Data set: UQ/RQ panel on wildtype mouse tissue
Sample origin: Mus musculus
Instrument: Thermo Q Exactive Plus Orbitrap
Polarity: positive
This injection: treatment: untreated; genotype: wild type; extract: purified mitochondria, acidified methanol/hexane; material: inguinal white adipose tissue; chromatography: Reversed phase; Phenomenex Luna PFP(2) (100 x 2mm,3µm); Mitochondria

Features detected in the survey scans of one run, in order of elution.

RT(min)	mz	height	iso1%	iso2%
5.19	845.735	4.3e4	-	-
5.19	617.507	3.3e4	30	-
5.19	732.533	2.6e4	-	-
5.19	734.715	2.3e4	-	-
5.19	755.674	2.2e4	-	-
5.19	649.438	2.2e4	-	-
5.19	735.702	1.8e4	-	-
5.19	791.554	1.8e4	-	-
5.19	980.817	1.7e4	-	-
5.19	739.675	1.7e4	-	-
5.19	694.655	1.6e4	-	-
5.20	808.710	6.9e4	-	-
5.20	856.725	5.2e4	-	-
5.20	811.732	3.1e4	-	-
5.20	731.486	3.1e4	-	-
5.20	625.394	2.9e4	-	-
5.20	617.514	2.6e4	39	-
5.20	738.666	2.1e4	-	-
5.20	757.667	1.5e4	-	-
5.20	619.425	1.5e4	-	-
5.20	747.694	1.4e4	-	-
5.20	659.615	1.4e4	-	-
5.21	788.601	2.1e4	-	-
5.21	979.681	1.8e4	-	-
5.21	762.702	1.7e4	-	-
5.21	752.707	1.6e4	-	-
5.21	699.615	1.6e4	-	-
5.21	676.657	1.6e4	-	-
5.22	852.732	3.7e4	-	-
5.22	831.669	2.4e4	-	-
5.22	767.534	2.2e4	-	-
5.22	833.601	2.0e4	-	-
5.22	619.607	1.4e4	-	-
5.23	858.710	6.3e4	-	-
5.23	904.792	6.3e4	-	-
5.23	769.678	2.6e4	-	-
5.23	782.697	2.5e4	-	-
5.23	796.700	1.9e4	-	-
5.23	797.686	1.8e4	-	-
5.23	674.506	1.6e4	-	-
5.24	768.680	3.9e4	72	-
5.24	977.727	2.6e4	-	-
5.24	773.636	2.3e4	-	-
5.24	611.616	2.0e4	-	-
5.24	629.500	1.9e4	-	-
5.24	722.652	1.8e4	-	-
5.24	785.678	1.7e4	-	-
5.24	997.786	1.5e4	-	-
5.25	927.728	6.9e4	-	-
5.25	812.702	6.2e4	-	-
5.25	965.694	4.7e4	-	-
5.25	786.690	3.2e4	-	-
5.25	645.496	2.0e4	-	-
5.26	981.280	7.6e4	-	-
5.26	970.773	7.6e4	67	-
5.26	644.617	4.1e4	57	34
5.26	696.654	3.0e4	-	-
5.26	958.691	2.9e4	-	-
5.26	824.747	2.5e4	-	-
5.26	713.640	2.0e4	-	-
5.26	787.670	1.9e4	-	-
5.26	848.275	1.7e4	78	-
5.26	850.259	1.7e4	75	-
5.26	683.547	1.7e4	-	-
5.26	779.726	1.7e4	-	-
5.26	795.715	1.7e4	-	-
5.26	966.665	1.6e4	-	-
5.26	807.744	1.5e4	-	-
5.27	982.277	7.7e4	61	35
5.27	678.676	7.0e4	42	-
5.27	633.629	6.8e4	-	-
5.27	618.619	4.6e4	31	-
5.27	630.624	4.0e4	-	-
5.27	959.702	4.0e4	-	-
5.27	637.636	3.7e4	-	-
5.27	634.624	3.2e4	46	-
5.27	627.465	3.0e4	-	-
5.27	656.617	2.9e4	-	-
5.27	706.694	2.3e4	-	-
5.27	620.631	2.2e4	48	-
5.27	687.432	2.0e4	-	-
5.27	991.706	1.8e4	-	-
5.27	960.724	1.7e4	-	-
5.27	960.837	1.7e4	-	-
5.27	693.456	1.6e4	-	-
5.27	802.704	1.6e4	-	-
5.27	664.640	1.5e4	-	-
5.27	691.660	1.5e4	-	-
5.28	655.601	6.8e4	29	19
5.28	930.724	6.1e4	-	-
5.28	678.681	5.6e4	52	-
5.28	938.292	2.9e4	83	78
5.28	702.664	2.0e4	-	-
5.28	719.542	1.6e4	-	-
5.28	780.690	1.6e4	-	-
5.28	624.619	1.4e4	-	-
5.28	727.593	1.4e4	-	-
5.29	994.796	5.3e4	70	-
5.29	621.444	3.5e4	-	-
5.29	748.721	2.7e4	-	-
5.29	774.447	2.2e4	-	-
5.29	605.399	1.8e4	-	-
5.29	703.660	1.6e4	-	-
5.30	847.749	7.5e4	-	-
5.30	809.592	4.4e4	-	-
5.30	736.658	4.1e4	56	-
5.30	793.621	3.9e4	-	-
5.30	962.774	3.7e4	-	-
5.30	741.600	2.9e4	54	-
5.30	810.557	2.7e4	-	-
5.30	734.708	2.6e4	-	-
5.30	758.566	2.0e4	-	-
5.30	619.427	1.9e4	-	-
5.30	643.515	1.6e4	-	-
5.30	803.712	1.5e4	-	-
5.30	705.523	1.5e4	-	-
5.31	946.815	7.5e4	-	-
5.31	859.698	6.1e4	-	-
5.31	906.769	5.6e4	-	-
5.31	835.594	4.5e4	58	-
5.31	617.595	4.4e4	-	-
5.31	762.666	4.3e4	55	-
5.31	822.734	4.2e4	-	-
5.31	720.692	3.4e4	50	42
5.31	750.724	3.2e4	-	-
5.31	778.747	2.7e4	-	-
5.31	760.568	2.2e4	-	-
5.31	739.665	2.0e4	-	-
5.31	634.633	2.0e4	-	-
5.31	804.266	1.8e4	-	-
5.31	811.714	1.7e4	-	-
5.32	616.472	3.1e4	-	-
5.32	821.727	2.8e4	-	-
5.32	990.719	2.3e4	-	-
5.32	700.551	2.0e4	-	-
5.32	965.809	1.8e4	-	-
5.32	805.269	1.7e4	-	-
5.32	705.674	1.4e4	-	-
5.33	639.664	5.1e4	-	-
5.33	858.728	4.6e4	-	-
5.33	964.822	2.5e4	-	-
5.33	813.664	2.0e4	-	-
5.34	600.492	4.2e4	-	-
5.34	979.691	3.0e4	-	-
5.34	748.706	2.7e4	62	97
5.34	823.730	2.5e4	-	-
5.34	744.581	1.7e4	-	-
5.34	804.735	1.7e4	-	-
5.34	648.435	1.5e4	-	-
5.34	711.635	1.4e4	-	-
5.36	857.767	7.3e4	-	-
5.36	832.707	6.0e4	-	-
5.36	734.700	2.3e4	-	-
5.36	818.723	1.9e4	-	-
5.36	715.581	1.8e4	-	-
5.37	839.749	7.3e4	-	-
5.37	955.689	6.2e4	-	-
5.37	806.685	5.9e4	60	-
5.37	845.701	4.7e4	-	-
5.37	732.546	2.7e4	59	-
5.37	780.678	2.7e4	-	-
5.37	792.741	1.9e4	-	-
5.37	743.628	1.7e4	-	-
5.37	661.498	1.7e4	-	-
5.38	950.751	5.3e4	-	-
5.38	930.682	4.1e4	-	-
5.38	771.657	3.7e4	-	-
5.38	808.705	3.6e4	-	-
5.38	647.417	3.5e4	-	-
5.38	641.480	3.5e4	-	-
5.38	833.721	2.9e4	-	-
5.38	852.743	2.6e4	-	-
5.38	799.704	2.5e4	-	-
5.38	710.636	2.3e4	-	-
5.38	981.709	2.2e4	-	-
5.38	649.434	2.2e4	-	-
5.38	796.545	2.0e4	-	-
5.38	669.619	2.0e4	-	-
5.38	777.578	1.7e4	-	-
5.38	618.607	1.6e4	-	-
5.39	613.488	4.3e4	-	-
5.39	818.709	2.1e4	-	-
5.39	775.567	1.9e4	-	-
5.39	783.698	1.4e4	-	-
5.40	658.635	2.3e4	63	-
5.40	673.522	1.5e4	-	-
5.41	666.697	4.0e4	-	-
5.41	667.687	1.7e4	-	-
5.41	802.705	1.4e4	-	-
5.42	989.694	5.9e4	67	62
5.42	994.792	5.7e4	71	-
5.42	861.612	4.6e4	-	-
5.42	776.732	1.9e4	-	-
5.42	983.672	1.7e4	-	-
5.42	697.562	1.7e4	-	-
5.42	611.614	1.6e4	-	-
5.42	692.680	1.6e4	-	-
5.43	973.722	6.6e4	55	-
5.43	981.657	4.2e4	-	-
5.43	811.727	2.3e4	-	-
5.44	859.686	4.0e4	-	-
5.44	617.508	3.9e4	42	-
5.44	828.711	2.9e4	-	-
5.44	820.746	1.8e4	-	-
5.44	797.709	1.5e4	-	-
5.44	693.465	1.5e4	-	-
5.44	984.830	1.5e4	-	-
5.44	619.527	1.4e4	-	-
5.45	600.472	5.1e4	-	-
5.45	977.701	3.3e4	-	-
5.45	796.525	2.1e4	-	-
5.45	956.795	2.1e4	-	-
5.45	788.595	2.0e4	-	-
5.45	963.710	1.8e4	-	-
5.45	993.685	1.5e4	-	-
5.46	887.665	5.5e4	-	-
5.46	854.737	4.0e4	-	-
5.46	694.672	2.2e4	54	-
5.46	720.708	1.6e4	-	-
5.46	672.629	1.6e4	-	-
5.47	930.810	6.9e4	-	-
5.47	721.581	6.6e4	-	-
5.47	656.504	3.5e4	-	-
5.47	848.764	2.8e4	-	-
5.47	982.656	2.8e4	-	-
5.47	746.558	1.8e4	-	-
5.47	978.735	1.5e4	-	-
5.47	790.588	1.4e4	-	-
5.48	726.456	2.9e4	-	-
5.48	806.751	2.0e4	56	-
5.48	774.580	1.6e4	-	-
5.49	953.774	6.6e4	-	-
5.49	974.816	2.5e4	-	-
5.49	961.715	2.2e4	-	-
5.49	677.487	1.7e4	-	-
5.50	655.495	6.7e4	-	-
5.50	972.790	5.1e4	-	-
5.50	948.810	4.6e4	-	-
5.50	954.790	4.4e4	-	-
5.50	852.769	4.3e4	-	-
5.50	875.770	2.7e4	-	-
5.50	810.716	2.7e4	-	-
5.51	853.748	3.7e4	-	-
5.51	621.434	3.1e4	-	-
5.51	977.716	3.1e4	-	-
5.51	815.672	2.4e4	-	-
5.51	828.720	2.3e4	-	-
5.51	645.502	2.0e4	-	-
5.51	657.506	1.7e4	-	-
5.51	755.667	1.5e4	-	-
5.52	630.626	3.0e4	-	-
5.52	992.701	1.9e4	69	-
5.52	706.699	1.4e4	-	-
5.53	605.533	2.3e4	-	-
5.53	826.727	2.0e4	-	-
5.53	683.633	1.9e4	42	-
5.54	844.735	7.3e4	-	-
5.54	776.744	1.9e4	-	-
5.54	707.477	1.6e4	-	-
5.54	834.745	1.6e4	-	-
5.55	621.445	3.5e4	-	-
5.55	934.680	3.4e4	-	-
5.55	854.752	2.9e4	-	-
5.55	799.709	1.6e4	-	-
5.56	821.661	7.1e4	63	-
5.56	877.754	7.0e4	-	-
5.56	889.798	6.3e4	-	-
5.56	795.640	4.9e4	-	-
5.56	838.626	4.6e4	58	-
5.56	812.625	2.7e4	-	-
5.56	792.727	2.3e4	-	-
5.56	744.582	1.5e4	-	-
5.56	652.653	1.4e4	-	-
5.56	749.549	1.4e4	-	-
5.57	855.729	4.9e4	46	-
5.57	851.749	3.5e4	-	-
5.57	796.656	2.9e4	-	-
5.57	605.536	2.2e4	-	-
5.57	997.810	2.0e4	-	-
5.57	825.730	1.8e4	-	-
5.57	719.551	1.5e4	-	-
5.58	865.647	5.2e4	-	-
5.58	769.629	3.9e4	-	-
5.58	976.724	2.7e4	-	-
5.58	770.623	2.0e4	-	-
5.59	764.682	7.1e4	49	23
5.59	785.597	4.6e4	59	-
5.59	628.605	3.4e4	31	-
5.59	748.715	2.2e4	-	-
5.59	813.625	2.2e4	-	-
5.60	970.791	6.5e4	85	-
5.60	975.735	6.0e4	-	-
5.60	991.715	2.8e4	66	-
5.60	861.746	2.7e4	-	-
5.60	760.579	2.2e4	-	-
5.60	738.666	2.0e4	-	-
5.60	739.670	1.9e4	-	-
5.60	964.811	1.8e4	-	-
5.60	672.418	1.5e4	43	-
5.61	616.466	3.3e4	-	-
5.61	903.777	3.1e4	-	-
5.61	788.608	2.3e4	-	-
5.61	690.678	2.1e4	69	-
5.62	849.781	2.9e4	-	-
5.63	834.718	6.3e4	65	-
5.63	949.776	6.0e4	-	-
5.63	850.759	5.3e4	-	-
5.63	860.737	5.0e4	-	-
5.63	906.771	4.8e4	-	-
5.63	824.747	2.3e4	-	-
5.63	778.745	1.5e4	-	-
5.64	940.755	7.3e4	-	-
5.64	602.524	6.4e4	-	-
5.64	884.799	6.0e4	-	-
5.64	840.764	4.8e4	53	-
5.64	759.577	1.4e4	-	-
5.65	809.711	2.1e4	-	-
5.65	955.712	2.1e4	-	-
5.65	746.557	1.8e4	-	-
5.66	846.738	4.5e4	-	-
5.66	808.712	3.9e4	46	-
5.66	849.768	3.9e4	-	-
5.66	942.826	3.7e4	79	-
5.66	796.520	2.0e4	-	-
5.66	813.646	1.8e4	-	-
5.66	958.829	1.5e4	-	-
5.66	981.742	1.4e4	-	-
5.67	910.692	7.4e4	-	-
5.67	722.505	6.5e4	-	-
5.67	660.494	2.9e4	-	-
5.67	619.530	2.4e4	51	-
5.67	853.735	2.3e4	86	-
5.67	974.844	1.6e4	-	-
5.67	646.638	1.5e4	-	-
5.67	664.653	1.4e4	68	-
5.67	797.544	1.4e4	-	-
5.68	644.498	5.3e4	-	-
5.68	617.519	4.3e4	36	-
5.68	863.772	3.7e4	-	-
5.68	679.481	3.7e4	-	-
5.68	792.753	1.8e4	-	-
5.68	733.553	1.7e4	-	-
5.68	605.412	1.6e4	-	-
5.68	782.703	1.6e4	44	-
5.68	705.513	1.5e4	-	-
5.68	980.750	1.4e4	-	-
5.68	787.625	1.4e4	-	-
5.69	972.814	5.1e4	68	-
5.69	611.617	1.6e4	-	-
5.70	792.594	3.8e4	75	-
5.70	647.415	3.3e4	-	-
5.70	993.723	2.3e4	-	-
5.70	744.575	1.7e4	-	-
5.70	994.711	1.6e4	-	-
5.70	748.738	1.6e4	-	-
5.71	938.735	7.6e4	-	-
5.71	720.727	3.2e4	60	-
5.71	977.738	2.8e4	72	-
5.71	623.506	1.9e4	-	-
5.71	904.701	1.8e4	-	-
5.72	692.695	7.6e4	45	17
5.72	766.528	4.2e4	-	-
5.72	697.649	4.1e4	33	-
5.72	675.665	3.6e4	41	25
5.72	751.523	2.1e4	-	-
5.72	666.464	1.9e4	-	-
5.72	806.755	1.6e4	76	-
5.72	963.744	1.5e4	90	-
5.73	673.648	1.7e4	-	-
5.74	882.763	6.3e4	-	-
5.74	950.797	3.4e4	-	-
5.74	860.736	2.1e4	-	-
5.74	607.393	1.5e4	56	-
5.75	886.714	6.5e4	-	-
5.75	983.676	4.9e4	61	64
5.75	838.760	2.6e4	-	-
5.75	656.523	1.8e4	-	-
5.77	856.746	7.2e4	-	-
5.77	914.743	4.9e4	-	-
5.77	688.525	3.4e4	52	59
5.77	863.624	2.8e4	-	-
5.77	614.492	2.5e4	-	-
5.77	788.606	2.0e4	-	-
5.77	700.555	1.8e4	-	-
5.77	776.573	1.7e4	-	-
5.77	762.730	1.6e4	-	-
5.77	749.550	1.5e4	-	-
5.77	820.767	1.5e4	-	-
5.77	790.756	1.4e4	59	-
5.78	893.803	6.4e4	-	-
5.78	877.665	3.5e4	-	-
5.78	861.720	3.2e4	-	-
5.78	851.641	2.3e4	-	-
5.78	732.550	2.2e4	-	-
5.78	633.635	1.6e4	-	-
5.79	830.736	3.3e4	64	-
5.79	751.526	2.1e4	-	-
5.79	612.505	1.9e4	-	-
5.79	854.744	1.8e4	-	-
5.79	958.683	1.8e4	-	-
